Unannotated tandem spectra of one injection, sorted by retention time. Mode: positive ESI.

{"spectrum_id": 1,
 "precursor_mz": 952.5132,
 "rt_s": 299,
 "moz": [583.3122,227.0989,457.2577,340.1556,455.2566,326.1656,638.3415,342.1759,584.3185,453.2368,933.5217,365.2126,809.4026,226.1146,908.4700,217.1294,263.1346,231.1665],
 "ab": [100.0,85.6,85.2,70.4,42.7,40.6,35.9,34.3,32.4,30.5,29.0,27.9,27.4,25.9,25.3,24.8,22.9,22.7]}

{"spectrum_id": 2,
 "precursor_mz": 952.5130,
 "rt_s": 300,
 "moz": [457.2571,583.3151,227.0983,340.1556,326.1653,638.3398,455.2572,342.1748,231.1660,453.2368,933.5236,584.3152,809.4026,365.2116,609.3269,226.1147,458.2629,245.1243],
 "ab": [100.0,99.1,84.1,78.5,53.7,48.2,47.8,35.1,34.6,33.3,31.9,30.5,29.4,29.4,28.5,27.4,27.1,26.8]}

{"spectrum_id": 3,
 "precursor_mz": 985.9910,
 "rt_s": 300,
 "moz": [442.2222,428.2064,323.1652,345.1711,443.2246,120.0787,226.1138,395.2227,331.1556,429.2086,526.2584,673.3246,296.1549,195.1093,212.1350,278.1458,922.4428,809.3661],
 "ab": [100.0,59.9,27.4,24.0,22.0,16.7,15.6,14.0,12.5,12.3,11.8,11.6,10.7,9.5,8.5,8.2,8.0,7.3]}

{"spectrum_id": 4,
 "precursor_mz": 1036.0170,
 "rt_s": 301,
 "moz": [428.2059,429.2089,442.2215,331.1553,323.1649,187.1407,226.1138,120.0781,395.2187,526.2570,673.3243,575.2709,296.1555,215.1354,443.2254,212.1361,295.1717,430.2111],
 "ab": [100.0,24.7,23.9,19.1,14.8,12.7,11.7,9.5,8.9,8.1,6.8,6.3,6.2,5.8,5.5,5.0,4.9,4.8]}

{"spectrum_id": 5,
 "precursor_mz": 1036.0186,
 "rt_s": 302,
 "moz": [428.2064,442.2215,429.2071,331.1551,323.1651,187.1409,526.2586,395.2217,640.3538,120.0786,673.3253,226.1144,410.1969,195.1093,443.2232,575.2710,345.1705,212.1368],
 "ab": [100.0,31.8,23.3,21.7,14.5,11.9,10.3,9.7,9.5,8.9,7.4,7.3,6.6,6.2,6.1,6.0,5.7,5.6]}

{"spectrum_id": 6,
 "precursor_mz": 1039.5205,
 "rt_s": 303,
 "moz": [428.2063,442.2221,429.2078,323.1663,331.1562,187.1400,526.2604,120.0789,395.2231,443.2247,226.1150,296.1553,345.1689,673.3217,640.3547,392.1841,367.2275,278.1451],
 "ab": [100.0,49.3,25.7,23.6,21.8,17.2,13.8,12.4,11.3,10.7,10.2,9.9,9.7,7.5,7.3,7.0,6.8,6.7]}

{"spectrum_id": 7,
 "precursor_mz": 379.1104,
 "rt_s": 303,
 "moz": [165.0152,183.0245,273.0706,285.0707,166.0190,107.0462,153.0134,147.0407],
 "ab": [100.0,17.8,17.7,15.6,12.7,9.7,8.1,6.1]}

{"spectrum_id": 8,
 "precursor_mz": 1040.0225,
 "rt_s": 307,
 "moz": [442.2209,428.2059,323.1643,640.3542,641.3580,392.1861,226.1153,443.2224,345.1705,395.2211,410.1982,429.2107,187.1406,120.0780,526.2589,331.1546,278.1477,491.2494],
 "ab": [100.0,59.5,45.8,41.5,30.0,25.7,25.4,23.8,23.6,22.3,20.6,20.3,19.3,18.6,18.3,17.0,15.4,14.7]}

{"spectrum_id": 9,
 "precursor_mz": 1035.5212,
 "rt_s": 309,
 "moz": [640.3544,392.1857,323.1659,428.2068,641.3566,442.2213,410.1967,491.2510,120.0788,395.2197,526.2628,673.3234,543.3023,393.1892,212.1365,509.2614,226.1146,922.4476],
 "ab": [100.0,61.2,46.4,42.3,34.7,34.5,33.9,33.4,23.5,22.9,22.2,19.6,17.2,15.8,15.0,14.6,13.8,12.8]}

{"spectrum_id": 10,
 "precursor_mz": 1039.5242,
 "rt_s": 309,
 "moz": [640.3547,442.2217,323.1654,392.1858,428.2057,641.3572,410.1971,120.0783,526.2596,491.2512,296.1555,395.2213,226.1147,212.1360,922.4452,673.3176,295.1363,543.3044],
 "ab": [100.0,65.6,64.7,61.6,60.9,43.7,43.1,42.1,29.5,26.8,25.4,25.1,20.3,20.1,19.4,19.1,17.5,17.3]}

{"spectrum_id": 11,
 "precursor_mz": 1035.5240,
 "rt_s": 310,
 "moz": [640.3539,392.1862,323.1653,641.3560,410.1964,491.2524,442.2223,428.2057,120.0789,526.2593,395.2203,673.3219,296.1555,543.3036,295.1361,922.4415,278.1464,942.8069],
 "ab": [100.0,59.8,48.0,35.6,33.1,32.8,29.3,28.8,22.8,21.9,19.8,19.5,17.2,16.1,15.2,14.4,14.1,13.0]}

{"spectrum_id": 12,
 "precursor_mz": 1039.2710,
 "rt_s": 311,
 "moz": [640.3547,392.1855,323.1660,410.1961,442.2228,641.3584,491.2523,428.2058,120.0787,395.2224,526.2609,673.3212,212.1365,296.1547,393.1883,226.1150,295.1341,809.3627],
 "ab": [100.0,58.8,54.3,42.5,39.9,39.6,34.0,31.8,28.0,26.0,19.5,19.0,18.2,16.4,16.2,15.8,15.3,14.6]}

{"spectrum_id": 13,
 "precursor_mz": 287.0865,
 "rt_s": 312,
 "moz": [167.0307,147.0414,119.0484,287.0854,168.0341],
 "ab": [100.0,47.7,14.0,10.5,6.4]}

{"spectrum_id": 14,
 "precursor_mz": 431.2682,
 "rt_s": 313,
 "moz": [431.2687,355.2570,429.2234,356.2594,411.2131,357.2616,393.2031,412.2170,213.1597,227.1760,145.0981,159.1145,147.1143,199.1455,254.1998,245.1484,161.1272,121.0985],
 "ab": [100.0,48.2,20.1,18.7,16.8,6.1,5.3,5.1,4.0,3.5,3.2,3.1,3.0,2.9,2.8,2.7,2.7,2.1]}

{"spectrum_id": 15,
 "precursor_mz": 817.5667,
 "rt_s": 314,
 "moz": [355.2568,373.2670,356.2602,374.2704],
 "ab": [100.0,54.6,27.8,15.6]}

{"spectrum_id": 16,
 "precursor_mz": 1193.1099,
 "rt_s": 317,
 "moz": [640.3553,216.0944,641.3598,303.1252,285.1154,323.1634,398.1968,410.1949,392.1875,491.2540,543.3056,787.4249,517.2535,499.2437,509.2647,612.3216,199.0670,105.0638],
 "ab": [100.0,51.8,31.1,29.6,19.8,19.7,16.7,16.5,15.3,14.1,11.6,11.5,9.2,9.1,8.8,8.6,8.5,8.2]}

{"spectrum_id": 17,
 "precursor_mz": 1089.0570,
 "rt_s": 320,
 "moz": [640.3558,392.1847,323.1653,491.2529,410.1963,428.2068,120.0782,395.2228,673.3279,509.2643,526.2598,641.3626,492.2521,840.4577,393.1872,442.2228,543.3027,219.1307],
 "ab": [100.0,97.4,84.3,63.6,63.5,38.0,31.1,30.3,29.9,28.4,27.2,26.9,25.2,23.3,21.9,21.5,21.4,21.0]}

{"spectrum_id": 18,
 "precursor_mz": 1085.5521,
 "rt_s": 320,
 "moz": [392.1857,640.3569,491.2519,410.1967,323.1648,428.2081,840.4637,673.3210,526.2546,442.2217,509.2640,641.3557,120.0784,393.1864,395.2209,295.1718,187.1413,201.1188],
 "ab": [100.0,99.3,72.9,71.0,70.8,53.5,39.3,32.4,30.3,30.2,30.1,28.9,27.7,27.4,27.3,26.4,26.1,23.2]}

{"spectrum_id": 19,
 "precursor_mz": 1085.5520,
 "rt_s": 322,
 "moz": [392.1881,640.3536,323.1667,410.1965,491.2531,395.2213,428.2069,840.4669,120.0796,526.2618,187.1414,442.2210,673.3206,641.3586,509.2638,481.2699,212.1349,393.1900],
 "ab": [100.0,88.6,62.3,60.9,60.9,46.1,45.2,43.2,42.3,33.2,31.6,31.4,30.2,30.2,28.6,23.2,22.2,19.8]}

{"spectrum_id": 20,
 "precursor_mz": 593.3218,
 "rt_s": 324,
 "moz": [180.0995,303.1656,181.1022,304.1686,344.1653,343.1578,468.2470,110.0713],
 "ab": [100.0,47.9,13.5,11.2,9.8,6.6,6.0,5.2]}

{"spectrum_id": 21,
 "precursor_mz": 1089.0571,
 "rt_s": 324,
 "moz": [392.1855,640.3535,323.1661,410.1954,491.2536,509.2611,428.2100,840.4704,395.2188,120.0777,295.1358,641.3578,219.1299,526.2623,187.1422,212.1356,296.1552,622.3412],
 "ab": [100.0,73.9,62.9,58.5,53.3,35.0,31.3,28.1,26.8,26.7,26.7,24.6,24.2,22.2,19.9,19.3,19.0,18.3]}

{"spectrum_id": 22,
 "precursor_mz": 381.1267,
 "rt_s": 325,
 "moz": [181.0461,165.0154,107.0470,273.0699,163.0362,139.0368,287.0875,182.0504,183.0259,285.0712,169.0477,193.0466,275.0848,153.0164,147.0411,166.0185,269.0770,108.0508],
 "ab": [100.0,92.1,76.0,25.2,25.0,24.4,18.7,13.3,13.2,12.9,12.6,10.6,9.3,9.1,8.2,7.2,5.6,5.4]}

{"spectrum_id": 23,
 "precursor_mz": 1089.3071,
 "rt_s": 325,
 "moz": [640.3533,392.1858,410.1974,323.1661,491.2515,120.0791,428.2081,395.2223,526.2620,840.4647,509.2631,212.1361,641.3590,295.1371,226.1155,673.3278,187.1410,622.3422],
 "ab": [100.0,94.4,68.3,68.0,57.3,38.7,31.3,29.3,28.8,26.6,26.5,25.7,22.5,22.1,21.4,21.2,21.0,20.8]}

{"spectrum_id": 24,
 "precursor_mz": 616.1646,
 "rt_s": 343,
 "moz": [616.1674,557.1538,558.1594,614.1669,539.9939,477.9771,475.9841,558.0124,393.9677,415.9587,498.1429,129.1028,555.1542,455.9875,559.1517,556.1678,413.9653,120.0786],
 "ab": [100.0,33.3,11.7,10.2,7.4,3.6,3.5,2.6,2.2,2.2,2.2,2.1,2.0,1.8,1.7,1.5,1.5,1.4]}

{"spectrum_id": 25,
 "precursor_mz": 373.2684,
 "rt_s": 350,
 "moz": [268.2593,269.2625,355.2602,159.1158,135.1143,145.0983,213.1641,133.0963,199.1445],
 "ab": [100.0,18.8,14.6,7.4,5.4,4.9,4.8,4.8,4.1]}

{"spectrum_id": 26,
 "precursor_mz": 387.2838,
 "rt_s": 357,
 "moz": [369.2732,213.1604,145.0985,199.1447,159.1146,185.1302,227.1393,370.2765,239.1763,227.1772,119.0835,254.1984,157.0981,147.1137,133.0987,211.1452,337.2468,209.1291],
 "ab": [100.0,34.1,33.8,32.6,28.7,24.6,24.4,23.2,21.3,21.1,18.9,18.8,17.7,16.9,16.3,16.2,14.7,14.3]}

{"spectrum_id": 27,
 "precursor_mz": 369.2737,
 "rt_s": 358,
 "moz": [369.2735,213.1599,159.1136,133.0991,145.0992,199.1450,185.1298,119.0826,147.1139,211.1445,105.0682,337.2489,227.1748,131.0832,187.1450,227.1402,171.1160,239.1742],
 "ab": [100.0,46.0,38.1,36.8,35.6,33.7,33.3,30.6,30.2,28.8,22.8,22.7,22.4,19.4,19.1,18.8,18.6,18.6]}

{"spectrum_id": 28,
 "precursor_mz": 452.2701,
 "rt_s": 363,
 "moz": [311.2531,312.2569,280.2603,281.2613],
 "ab": [100.0,27.2,17.4,4.6]}

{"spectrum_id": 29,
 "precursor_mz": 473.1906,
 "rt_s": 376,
 "moz": [337.2686,306.2736,473.1975,299.2545,405.1562,263.2318,109.0990,149.1342,149.0936,107.0850,135.1128,423.1619,95.0825,121.1027,173.0190,119.0867,151.1476,337.1963],
 "ab": [100.0,20.4,18.2,14.9,13.6,8.1,7.3,7.0,6.4,6.2,6.0,5.9,5.8,5.7,5.6,5.4,5.4,5.3]}

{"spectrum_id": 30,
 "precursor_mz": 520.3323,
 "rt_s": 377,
 "moz": [184.0705,104.1058,520.3323,124.9981,185.0736,502.3220],
 "ab": [100.0,18.9,18.8,6.3,6.2,4.6]}

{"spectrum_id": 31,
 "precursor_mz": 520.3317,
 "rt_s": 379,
 "moz": [184.0706,104.1058,520.3306,124.9988,185.0743,337.2695,258.1046],
 "ab": [100.0,17.8,16.1,8.2,7.1,4.5,4.0]}

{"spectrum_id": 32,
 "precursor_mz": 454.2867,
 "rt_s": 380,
 "moz": [313.2694,314.2733,311.2536,282.2800,257.2432],
 "ab": [100.0,29.0,13.6,10.4,10.4]}

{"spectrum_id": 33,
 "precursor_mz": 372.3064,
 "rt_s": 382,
 "moz": [372.3045,85.0275,313.2332,144.1007,86.0315,329.1954,211.2041,119.0833,255.2289,93.0677,314.2326,229.2078],
 "ab": [100.0,98.8,21.3,20.0,10.0,9.1,8.3,6.6,6.6,4.5,4.3,4.3]}

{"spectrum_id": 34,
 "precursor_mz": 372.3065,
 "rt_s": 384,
 "moz": [85.0274,372.3060,144.1003,313.2325,211.2056,86.0302,131.0009,229.2158,149.0060],
 "ab": [100.0,63.0,26.6,20.1,7.0,7.0,5.4,5.1,4.6]}

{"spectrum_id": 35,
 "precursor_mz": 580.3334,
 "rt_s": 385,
 "moz": [179.0466,162.0196,308.0891,233.0556,137.1296,121.1002,155.0076,81.0694,95.0842,149.1308,144.0092,135.1155,170.0250,309.0915,116.0159,291.0598,215.0468,130.0457],
 "ab": [100.0,52.0,38.9,36.3,18.8,17.1,15.1,11.2,10.7,10.4,10.3,10.1,9.0,8.8,8.6,8.3,8.3,7.6]}

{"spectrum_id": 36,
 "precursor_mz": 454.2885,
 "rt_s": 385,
 "moz": [313.2700,314.2730,282.2744,315.2767],
 "ab": [100.0,26.3,11.0,4.0]}

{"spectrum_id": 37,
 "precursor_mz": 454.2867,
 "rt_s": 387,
 "moz": [313.2698,314.2738,282.2756],
 "ab": [100.0,22.9,17.7]}

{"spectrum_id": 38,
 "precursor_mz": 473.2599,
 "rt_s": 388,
 "moz": [433.2257,313.2719,434.2346,467.2040,449.1942,195.0024,415.2162,120.9636,308.9475,228.9755,468.2055,176.9919,314.2669,353.2681,156.9424],
 "ab": [100.0,55.1,21.8,15.5,12.8,11.2,10.5,8.1,8.0,7.3,7.2,6.7,6.2,5.1,4.9]}

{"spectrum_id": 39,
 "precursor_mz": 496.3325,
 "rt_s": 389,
 "moz": [184.0707,104.1054,496.3324,185.0736,124.9976,313.2696,478.3198],
 "ab": [100.0,20.8,19.0,6.8,5.0,4.2,4.1]}

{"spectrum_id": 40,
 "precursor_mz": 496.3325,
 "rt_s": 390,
 "moz": [184.0703,104.1055,496.3327,124.9989,86.0949,313.2705,478.3224],
 "ab": [100.0,22.7,16.8,5.9,5.4,4.9,4.4]}

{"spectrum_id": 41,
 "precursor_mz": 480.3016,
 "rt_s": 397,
 "moz": [339.2847,340.2884,308.2909,309.2945],
 "ab": [100.0,27.1,17.7,5.0]}

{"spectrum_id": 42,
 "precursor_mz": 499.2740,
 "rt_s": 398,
 "moz": [459.2424,475.2066,339.2879,476.2093,497.3157,441.2323,228.9751,460.2444,195.0004,457.1956,340.2918,339.2137,308.9458,493.2171,154.9401,477.2074,190.9617,419.1816],
 "ab": [100.0,88.8,49.4,23.8,14.8,14.7,13.8,13.7,11.9,9.8,9.3,8.4,8.2,7.9,7.7,6.2,5.5,4.9]}

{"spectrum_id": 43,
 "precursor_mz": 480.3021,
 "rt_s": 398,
 "moz": [339.2850,340.2888,308.2912,309.2966,155.0075],
 "ab": [100.0,28.0,21.2,4.8,4.5]}

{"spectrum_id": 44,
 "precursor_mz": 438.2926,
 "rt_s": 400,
 "moz": [266.2816,267.2844,284.2914,438.2914,364.2576,155.0070,285.2921],
 "ab": [100.0,25.0,18.4,9.5,8.7,6.0,4.0]}

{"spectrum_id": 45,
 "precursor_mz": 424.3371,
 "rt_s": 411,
 "moz": [424.3363,85.0276,144.1002,95.0849,355.2091,131.0009,337.2023,81.0692,83.0850,133.0963,111.0807,365.2707,338.2113],
 "ab": [100.0,70.9,17.0,6.1,5.7,5.0,4.5,3.7,3.6,3.5,3.1,3.1,3.0]}

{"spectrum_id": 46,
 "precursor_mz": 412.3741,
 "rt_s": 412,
 "moz": [312.2856,255.2287,412.3748,313.2901,272.2569,102.0896,256.2350,337.1988,353.1977,123.1157,355.2088,273.2617,85.0624,351.1807],
 "ab": [100.0,59.3,27.6,19.1,18.6,17.2,15.5,11.7,11.7,7.8,7.2,5.4,4.6,4.6]}

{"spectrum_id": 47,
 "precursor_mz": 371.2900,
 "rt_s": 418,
 "moz": [371.2902,133.0995,135.1152,147.1150,215.1769,149.1303,161.1303,121.0994,119.0838,107.0836,175.1462,159.1149,187.1461,201.1624,95.0843,109.1000,145.0997,261.1826],
 "ab": [100.0,70.3,64.6,64.0,53.3,51.2,51.2,46.3,45.2,44.4,38.7,37.6,34.2,34.0,33.7,33.5,32.2,30.9]}

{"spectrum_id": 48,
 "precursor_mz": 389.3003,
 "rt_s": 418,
 "moz": [371.2899,147.1147,135.1149,161.1307,215.1767,149.1303,133.0992,121.0993,175.1460,107.0841,201.1619,261.1814,109.1001,372.2922,187.1459,119.0842,95.0843,159.1145],
 "ab": [100.0,48.6,47.7,45.1,42.9,41.7,38.3,34.4,31.8,31.3,28.6,27.7,27.6,26.2,24.6,24.4,24.2,24.2]}

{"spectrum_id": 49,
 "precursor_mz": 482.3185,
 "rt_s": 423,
 "moz": [341.3012,342.3050,310.3079,151.0743,155.0079],
 "ab": [100.0,29.1,15.1,7.4,4.1]}

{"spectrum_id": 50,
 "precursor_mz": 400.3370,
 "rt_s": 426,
 "moz": [400.3381,85.0279,341.2656,283.2609,144.0996,239.2328,151.0727,342.2657,86.0312,191.1023,284.2611],
 "ab": [100.0,77.8,25.7,25.3,20.0,9.3,8.7,6.9,6.1,5.5,4.0]}

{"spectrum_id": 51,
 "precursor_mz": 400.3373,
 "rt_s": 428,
 "moz": [85.0274,400.3358,341.2636,144.1005,283.2603,327.1776,86.0320,342.2612],
 "ab": [100.0,95.7,26.6,19.3,19.2,5.5,5.2,4.2]}

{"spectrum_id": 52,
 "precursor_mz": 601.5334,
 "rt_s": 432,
 "moz": [283.2598,265.2495,247.2390,284.2636,266.2535,153.1257,181.1564,139.1099,149.1312,135.1153,167.1410,163.1459,248.2432,195.1718,177.1611,191.1782,209.1870,185.1511],
 "ab": [100.0,77.8,44.4,20.0,18.4,14.7,14.0,13.1,12.5,11.9,11.3,10.7,9.9,9.9,9.1,7.8,7.7,7.7]}

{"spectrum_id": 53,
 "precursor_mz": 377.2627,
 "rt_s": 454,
 "moz": [377.2626,337.2003,149.0107,338.2053,131.0009,319.1895,167.0211,112.0273,355.2087,339.2075,81.0685,320.1982,223.0476,109.0991,341.1945,95.0836,121.0302,150.0143],
 "ab": [100.0,60.1,46.7,43.1,36.1,20.6,15.3,12.0,10.2,8.3,7.8,7.1,6.1,5.8,5.4,5.3,4.6,4.5]}

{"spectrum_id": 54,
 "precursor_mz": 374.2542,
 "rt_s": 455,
 "moz": [337.2011,131.0000,149.0104,319.1929,167.0196,338.2042,355.2133,112.0268,206.1221,197.1187,109.1014,95.0842,93.0694,123.1147,223.0446,121.0315,263.2279,320.1906],
 "ab": [100.0,36.4,35.9,22.9,21.8,20.3,15.2,12.9,8.7,8.6,6.6,6.1,5.2,5.0,5.0,4.9,4.9,4.6]}

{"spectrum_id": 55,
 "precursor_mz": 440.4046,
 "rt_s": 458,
 "moz": [337.2011,340.3173,283.2603,440.4057,341.3221,338.2049,319.1899,300.2834,335.1685,355.2170,102.0908,284.2668,182.9478,384.3468,333.1665,301.2928,339.2047,123.1151],
 "ab": [100.0,77.2,60.5,52.1,28.7,23.9,22.9,13.4,12.4,10.9,10.9,10.8,8.5,6.1,5.6,5.2,5.1,4.6]}

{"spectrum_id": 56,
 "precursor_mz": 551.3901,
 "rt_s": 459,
 "moz": [337.2019,374.2545,374.7556,197.1178,206.1223,149.0099,243.1401,131.0007,338.2054,375.2576,319.1903,167.0210,355.2129,393.2276,337.2691,263.2351,223.0480,109.1000],
 "ab": [100.0,91.5,62.1,41.6,36.8,27.5,22.5,21.0,17.1,15.7,12.1,11.6,10.2,9.0,8.3,8.2,6.0,4.9]}

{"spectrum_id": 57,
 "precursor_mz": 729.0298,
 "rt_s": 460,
 "moz": [377.2627,374.2544,374.7562,378.2662,375.2570,206.1225,337.2021,197.1176,243.1406],
 "ab": [100.0,55.4,25.4,17.4,8.1,6.5,6.4,5.6,5.3]}

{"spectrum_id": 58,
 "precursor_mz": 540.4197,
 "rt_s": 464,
 "moz": [340.3174,341.3213,540.4198,283.2602,123.1143,371.1769,284.2634,102.0910,337.1945],
 "ab": [100.0,33.5,26.6,23.9,16.5,7.5,6.7,4.5,4.1]}

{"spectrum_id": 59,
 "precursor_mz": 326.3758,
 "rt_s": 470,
 "moz": [326.3764,186.2174,184.2044],
 "ab": [100.0,18.8,4.7]}

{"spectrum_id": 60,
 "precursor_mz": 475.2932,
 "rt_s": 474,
 "moz": [307.1068,251.0441,363.1695,308.1101,364.1724,419.2380,147.1062,252.0434,473.3432],
 "ab": [100.0,85.1,68.9,26.2,22.5,8.5,6.4,6.3,4.2]}

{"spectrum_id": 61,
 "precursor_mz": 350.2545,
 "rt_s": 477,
 "moz": [331.2119,313.2020,149.0106,167.0217,131.0002,223.0485,332.2168,112.0265,295.1910,314.2073,121.0296,313.2639,93.0208],
 "ab": [100.0,62.4,38.3,33.0,32.9,23.5,19.3,11.1,11.1,8.5,7.1,6.3,5.6]}

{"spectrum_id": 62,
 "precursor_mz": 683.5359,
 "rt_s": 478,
 "moz": [353.2632,354.2668,350.2552,350.7564,231.1414],
 "ab": [100.0,22.2,17.1,8.2,4.1]}

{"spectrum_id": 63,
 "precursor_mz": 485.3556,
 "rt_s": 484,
 "moz": [485.3558,321.2732,322.2778],
 "ab": [100.0,46.1,12.0]}

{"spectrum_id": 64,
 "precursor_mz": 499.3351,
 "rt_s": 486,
 "moz": [499.3346,140.0660,337.2013,497.3176],
 "ab": [100.0,15.7,2.6,2.1]}

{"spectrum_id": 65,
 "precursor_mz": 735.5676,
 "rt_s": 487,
 "moz": [379.2788,380.2819,376.2705,376.7720],
 "ab": [100.0,25.5,10.9,5.4]}

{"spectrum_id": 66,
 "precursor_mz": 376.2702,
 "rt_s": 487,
 "moz": [339.2170,357.2275,149.0111,340.2202,321.2051,130.9985,223.0474,167.0228,112.0266,265.2559,358.2320,322.2052,83.0836],
 "ab": [100.0,30.1,29.8,26.3,19.6,18.6,16.5,15.5,13.1,9.7,6.7,6.4,5.2]}

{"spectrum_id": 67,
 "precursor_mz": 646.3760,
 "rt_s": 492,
 "moz": [217.1205,325.2136,261.1463,326.2169,161.0584,218.1237,262.1496,175.1103,367.2236,177.0894],
 "ab": [100.0,92.3,54.8,20.1,20.0,13.9,8.8,6.7,5.5,4.2]}

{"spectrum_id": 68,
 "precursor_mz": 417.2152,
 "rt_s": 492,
 "moz": [325.2136,326.2169,98.9754],
 "ab": [100.0,24.4,4.1]}

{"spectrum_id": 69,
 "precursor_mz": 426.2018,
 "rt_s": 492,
 "moz": [325.2132,326.2172,338.0919,339.0947,340.0969],
 "ab": [100.0,24.9,15.9,5.9,4.4]}

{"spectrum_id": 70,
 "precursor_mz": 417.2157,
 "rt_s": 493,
 "moz": [325.2129,326.2165,175.1118,116.9860,171.1364],
 "ab": [100.0,31.9,5.5,4.2,4.2]}

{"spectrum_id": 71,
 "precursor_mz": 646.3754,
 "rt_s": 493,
 "moz": [217.1204,325.2134,261.1456,161.0581,326.2167,218.1227,367.2240,175.1098,262.1510,177.0894,391.2238],
 "ab": [100.0,97.9,56.6,23.8,19.8,11.7,10.3,9.1,7.6,5.4,4.2]}

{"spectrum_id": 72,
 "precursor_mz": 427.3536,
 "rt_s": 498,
 "moz": [165.0895,205.1194,149.0950,203.1058,177.0885,166.0940,163.1101,191.1016,137.0960,311.2938,175.1104,187.1102,412.3402,135.0758,150.0979,325.2096,189.0900,219.1384],
 "ab": [100.0,23.4,19.0,14.9,13.7,13.4,10.3,9.9,8.2,6.3,6.1,6.0,6.0,5.0,4.9,4.9,4.4,4.1]}

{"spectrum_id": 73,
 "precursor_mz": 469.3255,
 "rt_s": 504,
 "moz": [187.0353,469.3239,188.0371,205.0462],
 "ab": [100.0,25.3,12.3,4.3]}

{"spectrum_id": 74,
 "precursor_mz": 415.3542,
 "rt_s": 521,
 "moz": [151.0741,191.1064,152.0782,177.0902,123.0785,205.1220],
 "ab": [100.0,24.0,10.3,6.8,4.7,4.5]}

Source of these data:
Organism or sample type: Mus musculus
Instrument: impact
Method: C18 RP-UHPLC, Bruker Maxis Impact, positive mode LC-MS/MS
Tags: GNPS, Metabolomics, mus musculus
Accession: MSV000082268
